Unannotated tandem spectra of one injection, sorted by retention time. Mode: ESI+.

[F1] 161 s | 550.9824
- 399.3410  457
- 366.3487  367
- 365.3450  1746
- 360.3163  452
- 338.3420  271
- 337.3401  1370
- 263.2286  829
- 252.2213  429
- 245.2128  1034
- 240.2525  329
- 236.2289  226
- 235.2254  1749
- 231.1957  1212
- 230.1927  10000
- 218.2132  205
- 217.2087  1508
- 213.1606  1053
- 183.2122  1028
- 155.1341  1711
- 137.1245  287
- 136.1217  2732
- 133.1064  462
- 127.1295  464
- 120.1209  501
- 116.1098  337

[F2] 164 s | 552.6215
- 552.6209  8096
- 439.4854  692
- 421.4686  307
- 343.3954  224
- 342.3906  1174
- 326.3518  219
- 325.3777  350
- 324.3723  2561
- 230.2615  1049
- 230.2173  580
- 229.2560  10000
- 212.2413  501
- 211.2378  3113
- 184.2354  333
- 183.2303  2783
- 126.1098  255

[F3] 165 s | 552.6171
- 552.6176  9092
- 439.4845  796
- 421.4686  220
- 343.3884  240
- 342.3884  1367
- 326.3516  287
- 325.3740  405
- 324.3688  2610
- 245.2193  323
- 244.2344  233
- 230.2569  1482
- 230.2123  1460
- 229.2546  10000
- 212.2380  307
- 211.2365  2893
- 184.2340  243
- 183.2290  2379
- 136.1352  322
- 126.1092  358
- 120.1320  269
- 116.1190  361
- 98.1029  267

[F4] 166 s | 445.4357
- 417.3936  241
- 400.3769  603
- 399.3743  2639
- 384.3976  1194
- 383.3929  4802
- 371.3667  371
- 360.3486  579
- 337.3686  254
- 286.2974  793
- 263.2516  1570
- 261.2361  249
- 246.2357  368
- 245.2339  2134
- 236.2480  637
- 235.2454  5195
- 230.2570  590
- 229.2523  5591
- 218.2299  489
- 217.2263  2325
- 183.2278  238
- 155.1479  2144
- 137.1360  848
- 136.1335  10000
- 127.1407  1362
- 120.1315  1421
- 119.0992  434
- 116.1206  311
- 91.0915  249

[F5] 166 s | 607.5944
- 595.5846  328
- 594.5803  846
- 581.5911  308
- 408.3704  298
- 399.3765  287
- 376.3834  611
- 365.3776  783
- 337.3691  639
- 326.3461  303
- 287.2770  282
- 261.2357  400
- 252.2419  403
- 245.2326  614
- 240.2735  363
- 233.2319  318
- 231.2153  1086
- 230.2121  10000
- 229.2522  729
- 217.2269  1310
- 213.2497  1288
- 213.1788  743
- 183.2273  1239
- 155.1473  1415
- 136.1330  1865
- 133.1182  422
- 127.1404  415
- 120.1308  637
- 116.1184  358

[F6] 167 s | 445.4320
- 417.3880  364
- 400.3752  648
- 399.3715  2798
- 384.3914  1473
- 383.3896  6279
- 360.3424  525
- 337.3664  374
- 302.2780  556
- 287.3054  315
- 286.2969  1826
- 263.2486  2325
- 248.7388  446
- 246.2352  356
- 245.2316  2776
- 236.2454  1199
- 235.2427  6846
- 230.2541  764
- 229.2505  5566
- 217.2241  2532
- 183.2255  366
- 155.1455  2115
- 137.1344  942
- 136.1324  10000
- 127.1388  1345
- 120.1296  1194
- 119.0981  515
- 116.1178  999
- 91.0911  343

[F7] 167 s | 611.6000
- 584.5656  414
- 583.5662  1351
- 492.5229  308
- 455.4518  477
- 425.9431  312
- 425.4415  616
- 396.4328  287
- 395.4278  1147
- 355.3068  301
- 342.3227  798
- 296.3188  1328
- 295.3124  478
- 287.2681  271
- 246.2175  997
- 245.2148  10000
- 242.2493  265
- 230.2088  501
- 229.2509  287
- 217.2232  518
- 197.2090  1953
- 195.1933  492
- 174.1373  371
- 169.2030  2124
- 167.1871  268
- 126.1062  308
- 120.1291  679
- 101.1113  618
- 84.0778  485

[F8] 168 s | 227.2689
- 227.2684  10000
- 211.1974  156
- 209.2166  125
- 209.1529  150
- 187.1889  119
- 183.1631  394
- 182.2303  1577
- 182.1614  144
- 181.1726  357
- 172.1623  119
- 168.1370  106
- 156.1108  119
- 138.1121  144
- 130.1125  175
- 130.0995  156
- 126.1366  138
- 114.1370  394
- 113.8823  156
- 113.0755  257
- 96.1146  200

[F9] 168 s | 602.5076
- 602.5054  1874
- 488.4013  1096
- 487.3997  3484
- 460.3963  1151
- 459.3910  5894
- 361.3405  2300
- 360.3372  10000
- 342.2675  507
- 341.2708  1096
- 340.2705  7739
- 330.2981  515
- 274.2468  428
- 263.2456  2191
- 257.1981  925
- 246.2347  569
- 245.2269  5308
- 243.1765  565
- 235.2383  495
- 230.2057  699
- 229.2476  1345
- 218.2254  1361
- 217.2215  9199
- 215.1719  679
- 183.2245  515
- 167.1491  3801
- 160.1153  539
- 120.1291  3040
- 116.1165  5640

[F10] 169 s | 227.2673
- 227.2669  10000
- 213.1883  95
- 211.1889  113
- 200.2523  68
- 200.1546  91
- 184.1769  87
- 183.2376  61
- 183.1653  227
- 182.2278  1525
- 182.1253  163
- 181.1954  72
- 181.1706  147
- 180.1730  79
- 164.0079  76
- 155.1409  129
- 145.1089  64
- 143.1708  95
- 124.1086  95
- 121.1110  79
- 115.1394  64
- 114.1355  806
- 114.0854  159
- 113.1554  125
- 112.0825  61
- 111.0980  159
- 98.1323  83
- 98.0967  68
- 84.1135  102

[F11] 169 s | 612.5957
- 584.5573  714
- 583.5536  2705
- 455.4446  909
- 395.4217  955
- 345.3218  1020
- 344.3174  5205
- 342.3182  1294
- 298.3307  1305
- 296.3134  1113
- 288.2670  1714
- 287.2637  10000
- 260.2616  588
- 259.2577  3411
- 246.2150  807
- 245.2108  6611
- 229.2451  923
- 227.1923  1718
- 217.2198  1307
- 199.2225  4460
- 199.1871  1012
- 197.2060  1377
- 195.1893  757
- 175.1380  969
- 174.1346  8374
- 171.2165  1978
- 169.2001  905
- 120.1277  1324
- 118.1321  593

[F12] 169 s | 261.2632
- 261.2633  8154
- 234.2586  241
- 233.2551  1708
- 217.2222  241
- 216.2253  939
- 189.2225  263
- 188.2164  1654
- 170.1736  402
- 132.1309  311
- 130.1175  265
- 121.1322  608
- 120.1276  10000
- 114.1342  572
- 114.0861  307
- 113.0780  499
- 105.1122  253
- 103.0947  462
- 91.0896  453

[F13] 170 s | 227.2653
- 227.2634  10000
- 211.1934  485
- 210.2358  222
- 209.2177  416
- 200.7784  166
- 199.2564  305
- 182.2251  1399
- 182.0204  291
- 180.2045  332
- 180.1767  346
- 161.1617  305
- 130.1171  402
- 116.1145  291
- 114.1369  3062
- 112.0994  388
- 110.1046  776
- 98.1328  596
- 92.9310  180
- 86.0254  568

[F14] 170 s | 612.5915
- 584.5521  948
- 583.5515  3542
- 455.4409  1401
- 345.3173  1240
- 344.3157  7119
- 342.3134  2190
- 298.3281  2419
- 296.3108  906
- 288.2651  1378
- 287.2617  8599
- 259.2557  3193
- 245.2105  4441
- 230.2033  975
- 229.2440  1049
- 229.2081  1015
- 227.1905  2810
- 217.2172  2153
- 200.2223  834
- 199.2209  7212
- 199.1846  1641
- 197.2049  1584
- 195.1879  1068
- 175.1359  1070
- 174.1333  10000
- 171.2149  3435
- 169.1985  1124
- 120.1264  2383
- 101.1095  926

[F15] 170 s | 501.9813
- 473.4588  608
- 408.3505  496
- 400.3590  692
- 399.3560  1930
- 384.3825  1157
- 383.3774  4224
- 376.3707  634
- 358.3507  405
- 286.2864  1486
- 261.2259  491
- 245.2231  2272
- 235.2338  455
- 233.2197  570
- 230.2460  1099
- 229.2429  10000
- 218.2191  424
- 217.2178  2590
- 214.2457  532
- 213.2415  3562
- 211.2272  390
- 186.2380  665
- 185.2360  4651
- 183.2201  663
- 155.1405  2708
- 137.1309  757
- 136.1275  5601
- 127.1360  1389
- 120.1265  1643

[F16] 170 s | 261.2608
- 261.2613  9624
- 234.2577  268
- 233.2553  3179
- 216.2233  1000
- 198.2061  202
- 197.0058  208
- 188.2162  2715
- 170.1696  257
- 148.1294  349
- 136.1280  289
- 132.1313  388
- 130.1167  251
- 121.1313  978
- 120.1263  10000
- 114.1350  437
- 113.0760  333
- 107.0744  235
- 103.0965  355
- 91.0917  240

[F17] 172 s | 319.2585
- 319.2603  4023
- 292.3091  202
- 274.2378  1757
- 273.2361  10000
- 256.2239  358
- 255.2175  721
- 237.2052  245
- 231.1723  330
- 225.1602  212
- 213.1826  231
- 206.1304  3010
- 205.1476  3108
- 188.1384  231
- 187.1308  414
- 179.1267  612
- 178.1263  8140
- 162.1203  278
- 161.1122  240
- 160.1107  1022
- 136.1017  405
- 133.0799  217
- 132.1055  594
- 118.0834  269

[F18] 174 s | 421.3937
- 216.2182  743
- 215.2150  7202
- 208.1890  991
- 207.1858  10000
- 179.1813  1331
- 169.1922  266
- 152.1795  557
- 151.1760  6675

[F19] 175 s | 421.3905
- 216.2186  532
- 215.2138  7051
- 208.1872  978
- 207.1841  10000
- 179.1797  1368
- 169.1909  284
- 152.1764  469
- 151.1749  6201

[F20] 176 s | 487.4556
- 487.4570  4829
- 469.4389  353
- 375.3361  1110
- 374.3334  5063
- 370.3397  242
- 274.2556  470
- 273.2523  4905
- 272.2509  490
- 246.2530  384
- 245.2473  2725
- 229.2337  840
- 229.2104  1047
- 216.2151  927
- 215.2113  10000
- 189.2117  774
- 188.2061  4446
- 169.1933  303
- 146.1439  509
- 136.1180  267
- 133.1302  443
- 132.1244  3916
- 131.1128  284
- 130.1092  607
- 129.1111  587
- 120.1218  1133
- 117.0961  359
- 116.1079  765
- 105.1055  587

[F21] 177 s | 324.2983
- 324.2991  10000
- 278.2783  160
- 240.2177  133
- 208.1830  506
- 207.1810  3516
- 181.1927  145
- 180.1794  454
- 179.1770  3796
- 178.1319  703
- 167.1726  597
- 166.1636  111
- 165.1543  138
- 164.1475  277
- 152.1755  212
- 152.1426  123
- 151.1718  2273
- 151.1360  791
- 150.1277  919
- 149.1209  155
- 138.1204  242
- 137.1155  1322
- 135.1356  232
- 123.1304  188
- 122.1000  91
- 121.1135  322
- 119.0981  99
- 109.1121  183
- 95.0929  101

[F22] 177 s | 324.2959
- 324.2959  10000
- 295.2453  74
- 278.2738  91
- 208.1824  399
- 207.1789  2871
- 181.1892  111
- 180.1802  183
- 179.1752  2238
- 178.1306  169
- 167.1706  174
- 166.1634  81
- 152.1729  62
- 152.1454  101
- 151.1712  974
- 151.1331  217
- 150.1260  490
- 138.1237  127
- 137.1140  676
- 136.1425  94
- 135.1336  70
- 123.1312  141
- 121.1151  191
- 120.1188  120
- 109.1108  70

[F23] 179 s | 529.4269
- 381.2780  303
- 380.2772  1716
- 284.1976  1091
- 283.1936  6338
- 256.1940  1715
- 255.1904  10000
- 230.2264  311
- 229.2245  2292
- 228.1898  974
- 227.1868  7085
- 158.1082  227
- 131.1076  324
- 130.1043  3896

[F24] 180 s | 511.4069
- 381.2769  226
- 380.2720  770
- 284.1945  676
- 283.1915  4648
- 256.1917  1647
- 255.1881  10000
- 245.1892  225
- 230.2268  241
- 229.2225  1847
- 228.1884  800
- 227.1852  5239
- 131.1065  234
- 130.1028  2725

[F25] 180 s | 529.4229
- 416.3495  211
- 381.2776  462
- 380.2732  1482
- 284.1959  1022
- 283.1922  6719
- 256.1917  1615
- 255.1887  10000
- 230.2256  387
- 229.2220  3176
- 228.1884  1348
- 227.1852  7930
- 209.1699  259
- 158.1060  309
- 134.1356  267
- 131.1068  446
- 130.1030  4749

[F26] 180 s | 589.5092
- 361.2922  313
- 347.2404  838
- 327.3085  1501
- 326.3044  10000
- 320.2426  214
- 319.2386  498
- 265.2184  504
- 264.2125  2666
- 245.1855  637
- 237.1963  820
- 236.2093  3757
- 230.2263  422
- 229.2221  3733
- 220.1821  267
- 219.1774  2729
- 184.1300  2517
- 177.1562  211
- 176.1575  303
- 164.1038  241
- 163.0974  2001
- 156.1245  352
- 152.0795  1087
- 151.0943  3669
- 148.1546  345
- 134.0630  602
- 133.0780  379
- 126.0919  202
- 86.1213  643

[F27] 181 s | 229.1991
- 229.2000  6011
- 211.1681  348
- 204.1790  202
- 181.1442  403
- 169.1424  299
- 153.0988  250
- 149.1198  814
- 148.1178  10000
- 115.1076  229
- 109.0783  459
- 108.0752  4609
- 94.0626  278
- 86.1206  410

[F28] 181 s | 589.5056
- 361.2947  302
- 347.2347  848
- 327.3048  1608
- 326.3015  10000
- 319.2347  790
- 265.2134  570
- 264.2108  3289
- 245.1866  671
- 237.2092  439
- 236.2075  3291
- 230.2245  356
- 230.1810  231
- 229.2215  2390
- 219.1763  1974
- 215.2032  354
- 195.1646  202
- 185.1316  443
- 184.1280  2637
- 163.0959  1599
- 156.1248  285
- 152.0797  836
- 151.0931  2351
- 148.1539  270
- 134.0633  413
- 133.0758  293
- 126.0923  261
- 116.1024  227
- 86.1206  273

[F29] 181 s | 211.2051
- 211.2053  10000
- 195.1745  240
- 192.2296  182
- 192.2102  174
- 184.2102  199
- 183.1998  298
- 183.1462  166
- 166.1723  282
- 165.1495  215
- 164.1095  190
- 163.1614  224
- 155.1266  132
- 155.1082  174
- 154.1504  306
- 154.1150  373
- 138.1673  687
- 135.1250  157
- 128.9927  141
- 127.1240  315
- 124.1330  149
- 98.0881  1192
- 97.1252  315
- 96.1081  232
- 86.1222  2476
- 82.0907  248

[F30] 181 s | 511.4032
- 511.3965  500
- 380.2707  771
- 335.2471  1426
- 292.2445  419
- 284.1954  1263
- 283.1901  5908
- 281.2253  529
- 268.1471  808
- 267.2128  507
- 257.2024  404
- 256.1862  3115
- 255.1866  10000
- 245.1853  1367
- 229.2214  2712
- 228.1880  1932
- 227.1827  8457
- 217.1952  551
- 183.2054  522
- 167.1620  441
- 156.1207  514
- 131.1054  837
- 130.1019  6406
- 121.1186  602
- 120.1152  2520
- 116.1043  984
- 112.1427  404
- 86.1205  522
- 84.1058  404

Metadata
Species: Escherichia coli
Instrument: maXis 4G
Medium: tryptic soy broth
Extract: solid-phase extraction, methanol eluate
Material: culture supernatant
Project: AMG Bloom Attack
Tags: bacteria, cultures, bloom
